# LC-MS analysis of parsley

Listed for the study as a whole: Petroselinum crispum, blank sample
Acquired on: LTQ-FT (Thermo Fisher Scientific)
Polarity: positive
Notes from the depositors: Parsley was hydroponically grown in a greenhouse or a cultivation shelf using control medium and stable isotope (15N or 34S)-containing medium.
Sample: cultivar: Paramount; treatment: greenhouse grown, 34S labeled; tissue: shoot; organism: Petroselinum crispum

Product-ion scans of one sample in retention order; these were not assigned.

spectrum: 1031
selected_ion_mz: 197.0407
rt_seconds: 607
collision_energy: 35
mz_values: [84.914, 89.009, 93.011, 95.035, 104.882, 109.021, 115.036, 119.109, 125.110, 133.048, 135.007, 138.954, 140.074, 150.973, 152.963, 155.946, 161.078, 164.878, 167.013, 169.067, 169.895, 173.963, 175.128, 176.174, 178.057, 179.054, 185.169, 185.953]
intensity_values: [100, 7, 7, 9, 31, 4, 4, 16, 9, 24, 14, 29, 15, 40, 91, 36, 7, 5, 28, 67, 8, 5, 23, 80, 4, 55, 56, 6]

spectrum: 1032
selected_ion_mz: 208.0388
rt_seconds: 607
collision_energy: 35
mz_values: [122.955, 125.004, 133.081, 134.003, 138.087, 144.175, 145.932, 148.860, 150.007, 151.195, 152.067, 161.876, 164.047, 165.835, 167.001, 177.973, 179.835, 185.103, 186.953, 189.186, 190.023, 190.995, 191.937, 196.059, 198.964]
intensity_values: [4, 2, 3, 6, 5, 1, 2, 9, 5, 8, 11, 19, 8, 1, 100, 3, 15, 13, 27, 7, 23, 3, 2, 26, 7]

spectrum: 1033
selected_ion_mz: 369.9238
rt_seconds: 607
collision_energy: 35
mz_values: [214.972, 238.996, 240.048, 240.856, 254.991, 255.953, 257.062, 258.108, 259.007, 272.963, 273.883, 274.881, 281.241, 295.993, 296.928, 311.385, 313.385, 314.012, 315.088, 323.083, 324.812, 325.966, 326.910, 329.053, 333.020, 341.958, 343.118, 360.794]
intensity_values: [7, 5, 47, 14, 100, 83, 35, 13, 11, 26, 13, 4, 4, 29, 17, 12, 4, 14, 11, 20, 7, 44, 34, 12, 6, 19, 6, 6]

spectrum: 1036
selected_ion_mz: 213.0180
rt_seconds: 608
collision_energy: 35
mz_values: [68.899, 72.078, 97.985, 98.992, 125.073, 127.077, 131.172, 148.959, 151.136, 153.026, 153.910, 154.934, 156.838, 158.098, 166.970, 167.872, 168.974, 170.075, 171.015, 171.943, 177.038, 183.060, 184.911, 185.864, 187.231, 192.165, 195.130, 201.231]
intensity_values: [6, 3, 6, 9, 6, 3, 3, 20, 4, 3, 13, 13, 16, 3, 100, 7, 38, 15, 19, 72, 7, 46, 35, 10, 3, 37, 62, 6]

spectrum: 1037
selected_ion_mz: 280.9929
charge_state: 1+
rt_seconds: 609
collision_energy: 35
mz_values: [104.872, 123.140, 149.970, 165.107, 166.904, 189.155, 192.039, 216.980, 221.857, 225.093, 235.154, 236.202, 236.969, 238.915, 239.997, 251.187, 252.124, 253.122, 253.889, 258.101, 259.772, 263.217, 265.109, 267.092, 268.858, 270.721, 271.955, 277.333]
intensity_values: [8, 5, 6, 6, 14, 11, 6, 8, 8, 7, 35, 6, 40, 25, 85, 13, 7, 21, 6, 15, 4, 61, 100, 11, 6, 8, 8, 5]

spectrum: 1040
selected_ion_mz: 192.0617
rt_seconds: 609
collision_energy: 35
mz_values: [80.909, 84.055, 115.863, 119.004, 120.913, 130.973, 136.103, 138.078, 145.037, 146.147, 148.057, 149.943, 151.008, 163.967, 166.172, 169.089, 171.064, 174.031, 175.138, 179.991, 182.831]
intensity_values: [6, 6, 7, 6, 8, 22, 4, 5, 18, 13, 38, 54, 100, 19, 7, 10, 60, 73, 6, 18, 21]

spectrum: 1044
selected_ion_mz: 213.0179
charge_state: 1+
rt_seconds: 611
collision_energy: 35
mz_values: [84.951, 87.993, 108.969, 126.988, 131.036, 139.073, 149.074, 153.000, 154.101, 155.014, 156.907, 158.836, 166.952, 168.965, 169.990, 171.851, 172.924, 176.991, 182.962, 183.818, 185.047, 186.083, 190.066, 191.776, 194.200, 195.125, 200.893, 204.005]
intensity_values: [4, 5, 3, 5, 3, 4, 6, 5, 3, 4, 4, 2, 100, 18, 9, 77, 3, 5, 17, 7, 15, 2, 3, 9, 7, 51, 7, 3]

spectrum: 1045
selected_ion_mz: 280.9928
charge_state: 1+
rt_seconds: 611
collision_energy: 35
mz_values: [128.091, 130.966, 164.947, 170.878, 191.063, 196.048, 211.236, 216.899, 221.150, 222.264, 223.059, 224.896, 235.042, 235.968, 236.984, 239.736, 251.102, 252.810, 258.733, 262.097, 263.092, 264.984, 266.723, 273.222]
intensity_values: [1, 1, 2, 2, 1, 1, 1, 3, 1, 1, 2, 6, 8, 1, 6, 100, 4, 5, 6, 2, 11, 16, 2, 2]

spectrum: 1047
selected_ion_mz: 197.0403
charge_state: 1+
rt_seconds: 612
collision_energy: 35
mz_values: [84.956, 90.891, 94.989, 95.977, 99.096, 105.044, 118.989, 124.929, 133.145, 135.058, 139.011, 147.109, 150.955, 153.054, 153.833, 155.168, 156.024, 160.835, 165.133, 168.080, 169.085, 172.983, 176.112, 178.998, 182.165, 185.193, 187.065, 190.790]
intensity_values: [16, 4, 5, 5, 3, 46, 20, 3, 4, 34, 2, 3, 47, 26, 6, 16, 14, 12, 3, 10, 34, 2, 31, 100, 3, 4, 5, 7]

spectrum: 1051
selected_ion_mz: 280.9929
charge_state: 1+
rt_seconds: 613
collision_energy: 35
mz_values: [125.157, 147.169, 165.126, 166.072, 174.988, 182.866, 199.057, 207.131, 223.092, 225.270, 227.089, 234.165, 235.007, 237.170, 238.991, 239.920, 249.116, 251.789, 253.031, 257.266, 258.028, 261.132, 262.992, 265.029, 266.132, 268.945, 271.868]
intensity_values: [1, 1, 2, 1, 2, 2, 1, 1, 2, 2, 2, 2, 3, 6, 10, 100, 3, 1, 7, 2, 2, 2, 17, 19, 1, 1, 3]

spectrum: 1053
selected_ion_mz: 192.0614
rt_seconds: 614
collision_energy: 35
mz_values: [119.042, 123.015, 129.953, 131.917, 133.134, 134.860, 143.041, 145.953, 147.932, 150.020, 150.922, 156.108, 164.152, 169.951, 171.086, 174.119, 176.833]
intensity_values: [83, 8, 6, 6, 22, 7, 13, 31, 28, 49, 79, 22, 44, 5, 100, 91, 15]

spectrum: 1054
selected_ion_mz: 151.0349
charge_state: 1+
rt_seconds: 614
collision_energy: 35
mz_values: [109.860, 127.827]
intensity_values: [100, 5]

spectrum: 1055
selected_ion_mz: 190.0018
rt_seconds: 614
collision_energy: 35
mz_values: [88.020, 109.075, 112.012, 116.906, 118.002, 119.873, 129.108, 129.947, 130.948, 133.098, 134.122, 144.032, 146.145, 147.127, 148.014, 149.023, 156.829, 158.108, 160.047, 161.171, 162.021, 167.087, 168.909, 170.985, 172.090, 174.102, 177.876]
intensity_values: [3, 1, 2, 1, 1, 2, 4, 24, 13, 4, 1, 38, 5, 7, 8, 11, 7, 4, 3, 8, 12, 2, 100, 15, 24, 4, 48]

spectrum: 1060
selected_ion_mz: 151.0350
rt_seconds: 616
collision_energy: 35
mz_values: [109.913, 127.839]
intensity_values: [100, 4]

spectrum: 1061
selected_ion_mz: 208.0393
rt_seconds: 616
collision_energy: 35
mz_values: [82.111, 89.065, 107.906, 121.029, 127.038, 131.085, 133.147, 133.930, 138.116, 144.138, 145.960, 149.003, 150.086, 151.082, 152.044, 161.949, 165.062, 166.930, 177.066, 179.895, 184.954, 186.997, 189.907, 196.087, 199.159]
intensity_values: [1, 3, 1, 2, 1, 2, 1, 3, 4, 2, 3, 8, 4, 14, 10, 25, 4, 100, 2, 3, 6, 10, 13, 8, 4]

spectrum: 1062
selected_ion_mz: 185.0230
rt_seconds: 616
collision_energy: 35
mz_values: [140.852, 143.848, 167.031]
intensity_values: [55, 100, 3]

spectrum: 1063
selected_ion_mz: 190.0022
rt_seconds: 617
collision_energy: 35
mz_values: [60.088, 105.961, 117.047, 120.102, 125.163, 127.967, 131.050, 133.991, 139.171, 144.076, 144.934, 145.974, 147.039, 148.006, 155.126, 161.902, 167.052, 169.082, 170.799, 171.995, 173.109, 177.882, 186.863]
intensity_values: [1, 2, 2, 3, 2, 4, 10, 11, 1, 95, 1, 13, 6, 21, 2, 3, 4, 100, 8, 46, 10, 64, 5]

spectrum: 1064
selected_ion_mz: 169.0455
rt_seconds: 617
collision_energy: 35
mz_values: [127.914, 151.032, 157.048]
intensity_values: [100, 2, 1]

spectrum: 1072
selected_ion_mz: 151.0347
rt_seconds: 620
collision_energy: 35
mz_values: [109.904, 127.940]
intensity_values: [100, 4]

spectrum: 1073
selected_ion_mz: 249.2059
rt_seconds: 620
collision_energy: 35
mz_values: [100.879, 114.974, 116.849, 163.134, 173.041, 175.035, 189.015, 190.140, 202.940, 204.254, 205.042, 207.988, 213.154, 221.148, 231.020]
intensity_values: [8, 25, 15, 1, 100, 7, 6, 1, 10, 3, 1, 2, 1, 2, 17]

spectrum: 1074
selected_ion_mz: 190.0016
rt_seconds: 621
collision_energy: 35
mz_values: [60.054, 100.968, 102.026, 115.986, 119.136, 122.035, 122.998, 128.044, 128.987, 129.995, 143.900, 144.887, 145.874, 146.957, 147.985, 148.970, 154.034, 157.010, 158.040, 159.025, 161.054, 161.973, 166.892, 169.077, 171.981, 173.119, 175.003]
intensity_values: [1, 2, 2, 2, 1, 2, 1, 3, 7, 22, 72, 6, 4, 4, 12, 15, 3, 3, 1, 3, 5, 7, 2, 100, 43, 7, 5]

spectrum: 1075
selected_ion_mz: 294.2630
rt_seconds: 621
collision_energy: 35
mz_values: [172.949, 235.004, 248.993, 253.011, 275.879]
intensity_values: [1, 3, 100, 6, 7]

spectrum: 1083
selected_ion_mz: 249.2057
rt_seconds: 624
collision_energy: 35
mz_values: [98.934, 100.904, 114.887, 116.953, 158.935, 172.965, 174.954, 188.958, 191.024, 192.788, 203.054, 204.872, 208.063, 220.111, 221.081, 230.946]
intensity_values: [1, 7, 32, 13, 1, 100, 11, 7, 2, 4, 18, 7, 1, 1, 2, 15]

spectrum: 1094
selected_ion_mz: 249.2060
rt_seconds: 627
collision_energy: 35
mz_values: [100.938, 106.035, 114.871, 116.933, 158.981, 173.006, 174.905, 188.949, 193.231, 203.014, 205.140, 208.142, 213.131, 219.206, 227.736, 231.006]
intensity_values: [4, 1, 27, 12, 3, 100, 7, 5, 2, 19, 3, 2, 2, 2, 2, 14]

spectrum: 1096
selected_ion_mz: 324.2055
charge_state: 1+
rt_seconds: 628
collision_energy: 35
mz_values: [212.125, 268.178, 283.074]
intensity_values: [3, 100, 1]

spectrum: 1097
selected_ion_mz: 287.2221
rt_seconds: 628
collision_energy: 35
mz_values: [110.873, 123.006, 125.024, 147.172, 155.012, 175.085, 189.190, 201.044, 202.055, 203.135, 204.911, 213.034, 217.247, 222.869, 225.074, 226.052, 229.064, 240.984, 243.025, 245.860, 257.092, 264.321, 266.722, 267.837, 269.026, 270.058, 272.043, 272.766]
intensity_values: [5, 4, 17, 6, 4, 31, 4, 26, 12, 88, 10, 15, 4, 13, 21, 9, 4, 28, 19, 66, 6, 12, 13, 3, 100, 18, 15, 10]

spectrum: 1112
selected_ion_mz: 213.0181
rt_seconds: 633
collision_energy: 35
mz_values: [73.089, 87.908, 95.132, 104.941, 107.057, 110.108, 111.110, 120.997, 128.976, 129.895, 134.845, 139.085, 143.103, 149.065, 151.901, 153.010, 154.134, 154.995, 158.954, 166.791, 168.958, 171.042, 171.884, 177.152, 180.972, 195.075, 195.980, 200.927]
intensity_values: [4, 16, 3, 3, 10, 3, 4, 6, 8, 4, 4, 7, 5, 6, 2, 7, 6, 4, 2, 73, 9, 8, 28, 21, 2, 100, 7, 5]

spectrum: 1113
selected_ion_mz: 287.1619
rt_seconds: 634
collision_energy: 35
mz_values: [91.126, 124.972, 149.117, 160.931, 161.931, 163.208, 172.208, 175.063, 186.043, 186.921, 199.153, 200.981, 203.146, 211.143, 213.091, 222.060, 224.954, 227.275, 231.239, 241.068, 241.993, 243.000, 246.018, 251.239, 259.082, 264.145, 269.262, 270.188]
intensity_values: [5, 9, 16, 4, 4, 8, 8, 34, 4, 10, 5, 14, 100, 7, 13, 4, 30, 9, 4, 55, 11, 54, 13, 6, 7, 6, 78, 16]

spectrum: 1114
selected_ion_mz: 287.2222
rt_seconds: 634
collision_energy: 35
mz_values: [111.053, 121.158, 124.978, 134.959, 162.817, 169.157, 172.955, 175.036, 176.993, 187.016, 198.995, 200.974, 203.036, 213.201, 222.902, 224.956, 227.061, 228.089, 228.952, 230.890, 232.012, 240.936, 243.103, 246.084, 251.292, 259.207, 267.233, 269.335]
intensity_values: [10, 6, 7, 6, 7, 8, 5, 14, 4, 6, 9, 22, 100, 21, 12, 21, 4, 10, 9, 4, 5, 16, 49, 10, 4, 19, 4, 72]

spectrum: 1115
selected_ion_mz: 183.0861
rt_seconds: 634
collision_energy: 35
mz_values: [104.998, 123.051, 129.026, 141.837, 146.987, 155.059, 159.862, 164.918]
intensity_values: [2, 1, 2, 100, 11, 1, 2, 19]
